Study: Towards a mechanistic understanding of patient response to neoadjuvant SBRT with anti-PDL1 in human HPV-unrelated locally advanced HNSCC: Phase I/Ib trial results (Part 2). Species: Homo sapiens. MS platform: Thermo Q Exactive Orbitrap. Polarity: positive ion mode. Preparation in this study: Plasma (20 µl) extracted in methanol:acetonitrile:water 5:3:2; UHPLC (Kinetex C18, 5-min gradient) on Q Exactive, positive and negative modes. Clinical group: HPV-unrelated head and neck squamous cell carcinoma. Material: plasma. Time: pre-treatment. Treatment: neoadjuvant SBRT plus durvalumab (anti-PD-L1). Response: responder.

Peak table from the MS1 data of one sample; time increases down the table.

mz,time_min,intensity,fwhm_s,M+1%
105.009,3.84,1.2e5,3,-
145.980,3.85,3.7e5,9,-
334.911,3.85,2.4e5,3,-
785.587,3.85,2.4e5,4,-
159.986,3.85,1.9e5,9,-
324.882,3.85,1.7e5,10,-
88.112,3.85,1.3e5,13,-
346.850,3.85,1.2e5,5,-
108.517,3.85,1.2e5,10,-
369.351,3.85,1.0e5,4,-
72.990,3.85,9.6e4,2,-
614.776,3.86,3.6e5,10,-
79.498,3.86,3.2e5,9,-
112.522,3.86,2.0e5,6,-
166.999,3.86,1.8e5,6,-
333.913,3.86,1.5e5,10,-
344.853,3.86,9.8e4,5,-
113.518,3.87,3.2e5,7,-
327.932,3.87,9.1e4,3,-
73.532,3.88,7.8e4,3,-
378.242,3.88,7.6e4,2,-
89.009,3.88,4.3e5,2,-
349.007,3.88,2.3e5,6,-
217.985,3.88,2.1e5,4,-
194.096,3.88,2.1e5,6,-
121.023,3.88,1.3e5,4,-
92.006,3.88,1.2e5,5,-
244.997,3.88,8.2e4,3,-
297.861,3.88,7.9e4,3,-
87.509,3.88,7.3e4,2,-
102.128,3.89,3.5e5,12,-
81.045,3.89,2.7e5,16,-
112.516,3.89,2.5e5,8,-
154.967,3.89,2.0e5,7,-
377.377,3.89,1.4e5,6,-
145.170,3.89,8.8e4,3,-
289.980,3.89,7.8e4,3,-
70.492,3.90,3.9e5,6,-
313.854,3.90,1.5e5,8,-
219.981,3.90,1.2e5,8,-
101.012,3.90,8.7e4,3,-
188.978,3.90,3.9e5,14,-
173.956,3.90,3.5e5,3,-
202.973,3.90,3.5e5,5,-
241.883,3.90,3.1e5,5,-
325.937,3.90,2.5e5,9,-
202.010,3.90,1.8e5,7,-
286.906,3.90,1.6e5,10,-
134.928,3.90,1.6e5,10,-
102.066,3.90,1.4e5,10,-
341.853,3.90,7.9e4,2,-
159.989,3.91,2.1e5,9,-
122.964,3.91,1.2e5,4,-
151.980,3.91,8.9e4,4,-
187.981,3.91,7.5e4,5,-
280.915,3.91,3.8e5,5,-
109.515,3.91,9.4e4,3,-
168.995,3.91,7.8e4,6,-
484.979,3.91,7.1e4,2,-
241.001,3.92,3.3e5,4,-
254.915,3.92,1.5e5,5,-
229.011,3.92,1.1e5,3,-
108.961,3.92,1.1e5,9,-
130.035,3.92,9.2e4,4,-
72.937,3.93,3.2e5,4,-
87.004,3.93,2.2e5,10,-
105.520,3.93,1.9e5,4,-
195.087,3.93,1.8e5,4,-
119.025,3.94,3.6e5,7,-
90.005,3.94,3.1e5,3,-
178.026,3.94,1.4e5,7,-
258.886,3.94,1.4e5,3,-
92.006,3.94,1.3e5,6,-
131.024,3.94,1.1e5,3,-
119.957,3.94,9.8e4,14,-
77.001,3.94,9.5e4,5,-
150.128,3.94,9.0e4,3,-
108.015,3.94,8.9e4,2,-
139.998,3.94,3.8e5,5,-
287.979,3.94,3.2e5,11,-
96.515,3.94,1.8e5,17,-
101.509,3.94,1.5e5,8,-
184.485,3.94,1.4e5,5,-
100.932,3.94,9.6e4,8,-
377.378,3.94,9.0e4,2,-
114.967,3.95,4.3e5,11,-
375.878,3.95,4.1e5,5,23
153.998,3.95,3.4e5,9,-
197.037,3.95,2.7e5,9,-
132.957,3.95,2.5e5,9,-
190.967,3.95,2.3e5,4,-
103.955,3.95,2.3e5,12,-
329.918,3.95,2.1e5,7,-
107.517,3.95,2.0e5,6,-
312.854,3.95,1.9e5,4,-
147.984,3.95,1.7e5,6,-
336.909,3.95,1.5e5,10,-
181.993,3.95,1.3e5,7,-
153.138,3.95,1.3e5,12,-
105.954,3.95,1.2e5,14,-
275.938,3.95,1.2e5,5,-
339.855,3.95,1.1e5,7,-
231.993,3.95,7.7e4,3,-
391.284,3.95,6.2e4,2,-
222.016,3.95,3.5e5,9,-
313.928,3.95,2.8e5,2,-
119.523,3.95,2.7e5,8,-
140.962,3.95,2.3e5,12,-
311.856,3.95,2.2e5,9,-
323.882,3.95,2.1e5,3,-
98.016,3.95,2.0e5,8,-
145.954,3.95,1.4e5,14,-
114.518,3.95,1.4e5,3,-
141.951,3.95,1.4e5,8,-
329.006,3.95,1.2e5,11,-
212.011,3.95,1.2e5,11,-
112.956,3.95,1.2e5,16,-
198.007,3.95,1.1e5,7,-
138.495,3.96,1.0e5,3,-
115.527,3.96,7.6e4,6,-
122.964,3.96,1.2e5,5,-
124.977,3.96,6.4e4,2,-
69.495,3.97,1.0e5,3,-
359.818,3.97,5.7e4,3,-
194.118,3.97,5.5e4,3,-
129.959,3.98,2.2e5,10,-
277.859,3.98,1.5e5,7,-
286.891,3.98,9.9e4,4,-
139.963,3.98,4.3e5,8,-
129.536,3.98,4.1e5,2,-
173.956,3.98,4.0e5,6,-
299.912,3.98,3.7e5,11,-
127.967,3.98,3.7e5,19,-
161.494,3.98,3.4e5,2,-
133.927,3.98,3.3e5,8,-
133.033,3.98,3.2e5,2,-
193.504,3.98,3.2e5,7,-
175.492,3.98,3.1e5,6,-
168.484,3.98,2.9e5,2,-
290.886,3.98,2.8e5,7,-
247.943,3.98,2.6e5,6,-
196.993,3.98,2.5e5,9,-
197.001,3.98,2.4e5,7,-
125.972,3.98,2.4e5,12,-
326.920,3.98,2.4e5,9,-
201.991,3.98,2.4e5,6,-
113.518,3.98,2.3e5,4,-
193.989,3.98,2.1e5,7,-
89.002,3.98,2.0e5,1,-
137.037,3.98,1.9e5,5,-
316.891,3.98,1.6e5,8,-
332.911,3.98,1.5e5,3,-
326.937,3.98,1.2e5,4,-
289.889,3.98,1.1e5,9,-
246.861,3.98,1.1e5,3,-
67.996,3.98,1.0e5,4,-
129.934,3.98,1.0e5,4,-
258.886,3.98,1.0e5,12,-
115.979,3.98,9.9e4,6,-
298.829,3.98,9.1e4,5,-
179.506,3.98,7.6e4,4,-
171.964,3.98,7.6e4,4,-
136.022,3.98,7.3e4,3,-
194.985,3.98,6.9e4,3,-
123.532,3.98,6.8e4,3,-
330.915,3.99,4.2e5,10,-
310.854,3.99,2.9e5,3,-
223.014,3.99,1.5e5,6,-
159.989,3.99,1.5e5,6,-
169.006,3.99,1.4e5,11,-
296.860,3.99,1.3e5,9,-
242.022,3.99,1.3e5,7,-
341.853,3.99,1.2e5,5,-
172.990,3.99,1.1e5,8,-
404.816,3.99,1.0e5,1,-
121.023,3.99,9.6e4,5,-
140.011,3.99,9.5e4,17,-
218.983,3.99,8.1e4,3,-
191.962,3.99,8.1e4,3,-
317.889,3.99,7.9e4,4,-
95.973,3.99,7.6e4,5,-
101.012,3.99,5.7e4,2,-
72.937,3.99,4.1e5,3,-
99.010,3.99,4.0e5,6,-
142.984,3.99,2.2e5,5,-
322.883,3.99,2.0e5,6,-
127.972,3.99,1.5e5,14,-
285.893,3.99,8.0e4,9,-
119.514,3.99,7.9e4,3,-
145.985,4.00,3.4e5,12,-
117.024,4.00,1.4e5,9,-
327.918,4.00,1.3e5,9,-
142.967,4.00,1.2e5,19,-
307.889,4.00,1.2e5,9,-
150.988,4.00,1.0e5,12,-
306.862,4.00,9.3e4,6,-
231.993,4.00,9.3e4,4,-
114.961,4.00,9.1e4,6,-
197.013,4.00,8.8e4,13,-
92.006,4.00,8.6e4,6,-
